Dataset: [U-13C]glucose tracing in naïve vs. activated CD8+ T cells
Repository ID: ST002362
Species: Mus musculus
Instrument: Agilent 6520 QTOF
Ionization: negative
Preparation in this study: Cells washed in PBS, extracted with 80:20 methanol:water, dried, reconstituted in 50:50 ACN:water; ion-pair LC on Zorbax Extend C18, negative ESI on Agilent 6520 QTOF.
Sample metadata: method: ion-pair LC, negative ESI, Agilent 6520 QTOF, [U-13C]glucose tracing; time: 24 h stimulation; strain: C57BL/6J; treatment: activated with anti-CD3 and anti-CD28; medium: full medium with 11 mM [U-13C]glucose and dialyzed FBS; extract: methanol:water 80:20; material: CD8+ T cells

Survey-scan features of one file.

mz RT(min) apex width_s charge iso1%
494.817 6.05 1.5e3 1 - -
300.883 6.05 1.2e3 1 - -
358.843 6.05 1.2e3 1 - -
502.849 6.05 4.6e3 2 - -
434.861 6.05 4.5e3 2 - -
366.874 6.05 4.4e3 2 - -
558.811 6.05 3.9e3 1 - -
628.795 6.05 3.5e3 1 - -
560.808 6.05 3.4e3 1 - -
696.782 6.05 3.3e3 1 - -
694.784 6.05 3.2e3 1 - -
762.772 6.05 3.2e3 2 - -
764.772 6.05 3.0e3 1 - -
754.741 6.05 2.3e3 1 - -
698.778 6.05 1.4e3 2 - -
832.757 6.06 2.2e3 2 - -
830.764 6.06 1.8e3 1 - -
968.737 6.06 1.4e3 2 - -
584.813 6.06 1.3e3 1 - -
840.791 6.06 3.9e3 3 1 37
908.777 6.06 3.3e3 3 - -
774.801 6.06 3.2e3 3 - -
777.820 6.06 1.2e3 2 - -
648.855 6.07 4.4e3 6 - -
594.843 6.07 2.2e3 2 - -
730.817 6.07 2.0e3 3 - -
662.826 6.07 1.8e3 2 - -
1044.749 6.07 1.7e3 2 1 48
526.855 6.07 1.7e3 2 - -
900.752 6.07 1.4e3 2 - -
458.867 6.07 1.3e3 2 - -
811.815 6.07 1.2e3 3 - -
468.897 6.07 2.4e3 4 - -
976.765 6.07 2.1e3 3 1 52
910.778 6.07 2.1e3 3 - -
845.803 6.07 1.2e3 3 - -
934.779 6.07 1.2e3 1 - -
672.859 6.08 2.5e3 5 - -
536.885 6.08 2.4e3 4 - -
866.790 6.08 1.6e3 3 - -
647.860 6.08 1.5e3 7 - -
846.804 6.08 1.4e3 1 - -
332.922 6.08 1.3e3 4 - -
879.806 6.08 1.2e3 3 - -
778.816 6.08 1.2e3 3 - -
604.873 6.08 2.6e3 4 - -
748.838 6.08 1.7e3 5 - -
1046.756 6.08 1.3e3 3 - -
749.837 6.08 1.3e3 4 - -
944.808 6.08 1.3e3 4 - -
913.796 6.08 1.2e3 3 - -
884.815 6.08 1.7e3 5 1 73
400.910 6.08 1.7e3 4 - -
986.795 6.09 4.8e3 9 1 39
816.827 6.09 1.9e3 5 - -
953.803 6.09 1.3e3 5 1 44
740.847 6.09 2.1e3 4 - -
817.826 6.09 1.7e3 5 1 37
228.048 6.09 1.6e3 2 - -
876.820 6.09 1.5e3 4 - -
432.013 6.09 1.2e3 2 - -
716.842 6.10 4.1e3 8 - -
920.807 6.10 2.3e3 9 - -
1056.779 6.10 1.5e3 3 - -
719.861 6.10 2.0e3 14 - -
1258.746 6.10 1.7e3 13 1 65
1088.780 6.10 1.2e3 5 1 86
787.848 6.10 3.9e3 14 1 47
1190.760 6.10 2.3e3 8 1 60
992.312 6.10 1.3e3 12 - -
919.810 6.11 2.3e3 6 - -
952.808 6.11 1.6e3 5 - -
856.339 6.11 1.3e3 12 - -
1326.735 6.11 1.2e3 10 1 82
1054.782 6.11 4.0e3 7 1 39
821.842 6.11 3.9e3 14 1 56
753.854 6.11 3.1e3 13 - -
852.818 6.11 2.7e3 10 - -
1122.771 6.11 2.7e3 7 1 53
1020.795 6.12 1.4e3 5 - -
958.818 6.12 1.8e3 13 - -
659.972 6.12 2.5e3 2 1 19
184.058 6.12 2.4e3 3 - -
320.033 6.12 1.4e3 3 - -
1297.766 6.12 1.4e3 2 - -
855.836 6.13 3.9e3 14 1 52
991.812 6.13 3.1e3 9 1 50
388.021 6.13 1.8e3 2 - -
863.930 6.13 1.7e3 3 - -
862.387 6.13 1.3e3 3 - -
993.332 6.13 1.2e3 3 - -
591.983 6.13 2.7e3 2 - -
1059.799 6.13 2.6e3 14 - -
727.959 6.13 2.1e3 2 - -
523.996 6.13 2.0e3 2 - -
1229.768 6.13 1.8e3 13 1 74
795.943 6.13 1.8e3 3 - -
456.011 6.13 1.7e3 3 - -
958.320 6.13 1.3e3 9 - -
1026.307 6.13 1.2e3 9 2 135
923.823 6.14 3.5e3 14 - -
931.917 6.14 1.4e3 2 - -
793.365 6.14 3.0e3 4 - -
1127.786 6.14 2.3e3 13 - -
1195.774 6.14 2.1e3 13 - -
924.325 6.14 1.3e3 7 - -
890.332 6.14 1.3e3 6 - -
1093.793 6.14 2.5e3 14 - -
250.965 6.14 1.9e3 10 - -
1297.755 6.14 1.7e3 14 - -
1264.763 6.14 1.2e3 11 - -
1162.278 6.14 1.2e3 8 - -
1025.805 6.15 2.7e3 13 - -
754.853 6.15 1.8e3 12 - -
1060.798 6.15 1.7e3 13 - -
788.351 6.15 1.5e3 13 - -
1467.723 6.15 1.2e3 13 - -
889.829 6.16 3.8e3 14 1 54
1161.779 6.16 2.3e3 13 1 68
924.824 6.16 2.1e3 12 - -
930.851 6.16 1.5e3 5 - -
822.345 6.16 1.4e3 10 - -
1094.297 6.16 1.2e3 13 - -
1056.784 6.16 1.2e3 10 - -
957.817 6.16 3.3e3 14 - -
658.890 6.16 2.3e3 8 - -
1263.761 6.16 1.9e3 12 - -
1365.744 6.16 1.5e3 6 1 69
930.839 6.17 1.4e3 7 - -
745.948 6.18 2.6e3 2 1 27
541.986 6.18 2.3e3 2 - -
473.997 6.18 2.3e3 2 - -
384.030 6.18 1.9e3 2 - -
939.372 6.18 1.3e3 2 - -
1017.892 6.18 1.3e3 2 - -
452.020 6.18 1.2e3 2 - -
248.054 6.18 4.6e3 2 - -
677.960 6.18 2.8e3 2 - -
609.972 6.18 2.8e3 2 1 18
316.041 6.18 2.5e3 2 - -
180.066 6.18 2.4e3 2 - -
881.923 6.18 1.9e3 2 - -
871.385 6.18 1.5e3 2 - -
406.010 6.18 1.4e3 2 - -
949.906 6.18 1.2e3 2 - -
905.378 6.18 1.2e3 3 - -
813.936 6.18 2.2e3 2 1 26
973.364 6.18 1.4e3 2 - -
803.400 6.18 1.3e3 2 2 67
837.392 6.18 1.3e3 2 - -
998.827 6.19 1.3e3 8 - -
1133.299 6.20 2.8e3 9 - -
725.375 6.20 1.5e3 13 - -
1298.757 6.20 1.3e3 6 - -
1201.791 6.20 2.3e3 10 - -
1331.750 6.20 1.9e3 12 - -
1314.104 6.20 1.5e3 6 - -
1438.743 6.21 2.5e3 10 - -
759.872 6.21 1.5e3 7 - -
454.927 6.21 2.4e3 14 - -
726.876 6.21 2.2e3 13 - -
1303.270 6.21 1.8e3 8 - -
1371.260 6.21 1.6e3 6 - -
1405.249 6.21 1.4e3 6 - -
1574.716 6.21 1.4e3 9 - -
1439.247 6.21 1.3e3 6 - -
861.351 6.22 3.8e3 11 - -
318.953 6.22 2.1e3 20 - -
1223.448 6.22 1.4e3 9 - -
1246.113 6.22 1.4e3 9 - -
1404.750 6.22 4.3e3 10 - -
1472.738 6.22 2.8e3 10 - -
1201.288 6.22 2.5e3 10 - -
1337.269 6.22 1.9e3 2 2 84
1201.128 6.22 1.3e3 4 - -
1234.781 6.23 4.3e3 10 - -
1302.770 6.23 3.5e3 9 - -
827.358 6.23 3.5e3 11 2 56
963.336 6.23 3.0e3 12 1 26
1178.122 6.23 1.3e3 8 - -
1242.771 6.23 1.2e3 13 - -
929.338 6.23 3.6e3 10 - -
895.345 6.23 3.6e3 11 - -
1031.321 6.23 3.1e3 9 - -
1065.315 6.23 2.7e3 11 - -
1133.803 6.23 2.4e3 10 - -
1235.282 6.23 2.0e3 7 - -
1026.805 6.23 1.6e3 6 - -
690.881 6.23 1.6e3 8 - -
1099.811 6.23 1.4e3 10 - -
590.902 6.23 3.0e3 12 - -
1196.775 6.23 1.3e3 10 - -
793.361 6.24 3.5e3 8 - -
1099.310 6.24 2.4e3 11 - -
1235.786 6.24 1.3e3 10 - -
1269.096 6.24 1.2e3 6 - -
997.327 6.24 3.1e3 10 - -
1128.787 6.24 1.4e3 11 - -
1303.774 6.24 1.3e3 10 - -
1291.435 6.24 1.2e3 9 - -
